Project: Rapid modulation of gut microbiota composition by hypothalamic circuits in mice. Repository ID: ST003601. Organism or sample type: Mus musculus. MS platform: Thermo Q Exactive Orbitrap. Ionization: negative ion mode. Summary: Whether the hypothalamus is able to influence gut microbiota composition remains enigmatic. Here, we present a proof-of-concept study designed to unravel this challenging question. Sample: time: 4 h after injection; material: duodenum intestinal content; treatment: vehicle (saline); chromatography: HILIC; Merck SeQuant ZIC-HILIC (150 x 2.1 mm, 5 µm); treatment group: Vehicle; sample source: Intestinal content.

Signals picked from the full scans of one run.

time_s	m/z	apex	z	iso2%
745	188.9825	1.1e5	-	-
745	226.9969	7.7e4	-	-
745	82.9546	6.9e4	-	-
745	327.0944	3.8e4	-	-
745	173.9585	3.4e4	-	-
745	187.0089	3.1e4	-	-
745	232.9254	3.1e4	-	-
748	228.9992	1.8e5	-	-
748	254.0153	1.1e5	-	-
748	423.2752	9.3e4	-	-
748	243.0604	6.9e4	-	-
748	159.9730	5.8e4	-	-
748	481.2777	5.3e4	-	-
748	84.0097	4.7e4	-	-
748	255.2327	4.0e4	-	-
748	116.9085	3.9e4	-	-
752	566.1580	3.6e5	1	-
752	404.1788	2.7e5	-	-
752	238.0683	1.9e5	-	-
752	168.9821	4.1e4	-	-
752	69.0094	2.7e4	-	-
755	242.0762	4.8e5	-	-
755	90.9887	8.4e4	-	-
755	300.0490	6.9e4	-	-
755	310.9317	4.5e4	-	-
755	236.0052	4.2e4	-	-
758	304.1151	8.2e4	-	-
758	496.3251	7.2e4	-	-
758	615.3134	7.0e4	-	-
758	304.2361	5.6e4	-	-
761	187.9425	1.6e5	-	-
761	203.0679	1.2e5	-	-
761	303.1309	9.3e4	-	-
761	350.0238	4.7e4	-	-
761	293.2121	4.2e4	-	-
761	118.0061	3.8e4	-	-
761	156.0676	3.6e4	-	-
761	165.0315	3.2e4	-	-
764	130.0885	9.1e5	-	-
764	282.0358	7.2e5	-	-
764	451.2674	6.0e5	1	-
764	148.0450	5.0e5	-	-
764	246.1095	4.8e5	-	-
764	88.0411	3.5e5	-	-
764	514.2622	2.6e5	-	-
764	115.0050	2.2e5	-	-
764	78.9582	1.9e5	-	-
764	116.0729	1.7e5	-	-
764	114.0573	1.6e5	-	-
764	224.0781	1.1e5	-	-
764	286.1059	1.0e5	-	-
764	487.2158	5.6e4	-	-
764	68.9940	4.1e4	-	-
764	160.0414	3.3e4	-	-
768	232.0941	3.6e5	-	-
768	276.1199	2.6e5	1	-
768	718.2193	2.5e5	-	-
768	182.9781	4.8e4	-	-
768	267.9527	3.5e4	-	-
771	91.0275	4.1e5	-	-
771	242.0520	4.1e5	-	-
771	243.0180	2.5e5	-	-
771	274.1042	1.1e5	-	-
771	180.0603	4.4e4	-	-
771	271.2276	4.1e4	-	-
771	155.0474	3.7e4	-	-
771	297.1129	3.6e4	-	-
771	113.0499	3.4e4	-	-
771	299.2589	3.4e4	-	-
771	141.9868	3.2e4	-	-
771	154.0634	3.1e4	-	-
771	237.0620	3.0e4	-	-
774	566.1579	8.8e5	-	-
774	68.9958	4.0e5	-	-
774	617.1567	3.2e5	-	-
774	539.1371	2.3e5	-	-
774	503.1603	2.1e5	-	-
774	232.9317	1.5e5	1	-
774	334.1259	1.1e5	-	-
774	196.0551	7.7e4	-	-
774	146.0294	6.8e4	-	-
774	249.9424	5.9e4	-	-
774	116.9084	4.7e4	-	-
774	129.9375	4.4e4	-	-
774	132.0679	3.5e4	-	-
774	183.0556	3.3e4	-	-
774	124.9562	2.9e4	-	-
774	221.0671	2.8e4	-	-
777	400.2789	2.0e5	-	-
777	301.1306	1.9e5	-	-
777	333.1418	8.8e4	-	-
777	94.9726	5.7e4	-	-
777	356.1570	4.9e4	-	-
777	157.0377	3.6e4	-	-
777	145.0154	2.7e4	-	-
777	187.0089	2.7e4	-	-
781	216.0993	7.4e5	-	-
781	140.9873	4.5e5	-	-
781	387.1145	3.4e5	-	-
781	164.0293	3.2e4	-	-
781	283.2644	3.1e4	-	-
781	328.2365	2.9e4	-	-
784	131.0474	6.0e5	-	-
784	437.2513	1.2e5	-	-
784	248.9603	8.2e4	-	-
784	159.9730	6.6e4	-	-
784	133.0185	6.1e4	-	-
784	339.1161	5.7e4	-	-
784	186.9348	4.3e4	-	-
784	233.9305	4.3e4	-	-
784	236.9537	3.9e4	-	-
784	189.8587	3.2e4	-	-
784	253.0500	3.1e4	-	-
787	129.9770	3.0e5	-	-
787	233.0782	1.9e5	-	-
787	130.9312	1.1e5	-	-
787	208.9351	9.7e4	-	-
787	119.9482	7.8e4	-	-
787	144.0466	7.3e4	-	-
787	217.9922	6.9e4	-	-
787	159.0674	5.4e4	-	-
787	258.9156	4.8e4	-	-
787	259.0222	4.7e4	-	-
787	124.0164	4.1e4	-	-
787	84.9437	3.4e4	-	-
790	180.9740	1.8e5	-	-
790	333.0593	1.4e5	-	-
790	90.9937	1.4e5	-	-
790	172.9587	1.3e5	-	-
790	206.0870	1.1e5	-	-
790	363.1523	9.4e4	-	-
790	467.2622	8.7e4	-	-
790	164.9581	8.1e4	-	-
790	136.8642	6.9e4	-	-
790	157.9773	6.9e4	-	-
790	210.9320	6.4e4	-	-
790	273.0706	4.9e4	-	-
790	63.9926	4.8e4	-	-
790	429.2103	4.8e4	-	-
790	174.9569	4.6e4	-	-
790	153.0317	3.3e4	-	-
790	295.0893	3.1e4	-	-
790	666.1631	2.6e4	-	-
793	246.1097	4.5e5	-	-
793	202.0841	3.8e5	-	-
793	235.9539	3.0e5	-	-
793	132.8691	2.2e5	-	-
793	218.9641	1.9e5	-	-
793	96.9704	1.6e5	-	-
793	248.9219	1.3e5	-	-
793	371.2667	1.1e5	-	-
793	162.8402	8.4e4	-	-
793	224.0416	7.9e4	-	-
793	102.9577	7.8e4	-	-
793	135.9722	7.7e4	-	-
793	160.8431	7.2e4	-	-
793	197.9637	5.9e4	-	-
793	118.0241	5.8e4	-	-
793	159.0310	5.1e4	-	-
793	139.0049	4.7e4	-	-
793	174.0418	4.6e4	-	-
793	453.3046	4.1e4	-	-
793	115.0163	4.1e4	-	-
793	125.0005	4.1e4	-	-
793	185.0130	3.5e4	-	-
793	169.0631	2.5e4	-	-
797	245.9843	7.5e5	-	-
797	175.0257	2.3e5	-	-
797	182.9829	1.6e5	-	-
797	134.8663	1.2e5	-	-
797	125.0368	6.3e4	-	-
797	99.0095	6.2e4	-	-
797	82.9465	6.1e4	-	-
797	197.0231	5.5e4	-	-
797	191.0571	4.5e4	-	-
797	91.9907	3.9e4	-	-
800	538.2985	4.1e5	-	-
800	306.1307	1.5e5	-	-
800	390.1633	8.8e4	-	-
800	134.0009	5.8e4	-	-
800	317.1103	5.6e4	-	-
800	183.0052	4.9e4	-	-
800	142.9763	3.9e4	-	-
803	90.9817	3.5e5	-	-
803	313.2386	8.4e4	-	-
803	711.2224	5.7e4	-	-
803	210.0706	4.4e4	-	-
803	129.0318	3.3e4	-	-
806	91.0275	3.9e5	-	-
806	346.1272	7.7e4	-	-
806	152.9970	4.6e4	-	-
806	165.0568	3.7e4	-	-
809	292.0720	3.7e5	-	-
809	319.0911	2.7e5	-	-
809	75.5269	2.5e5	-	-
809	387.1145	2.2e5	-	-
809	78.9580	1.4e5	-	-
809	255.0099	1.1e5	-	-
809	447.0940	9.9e4	-	-
809	294.0694	8.4e4	-	-
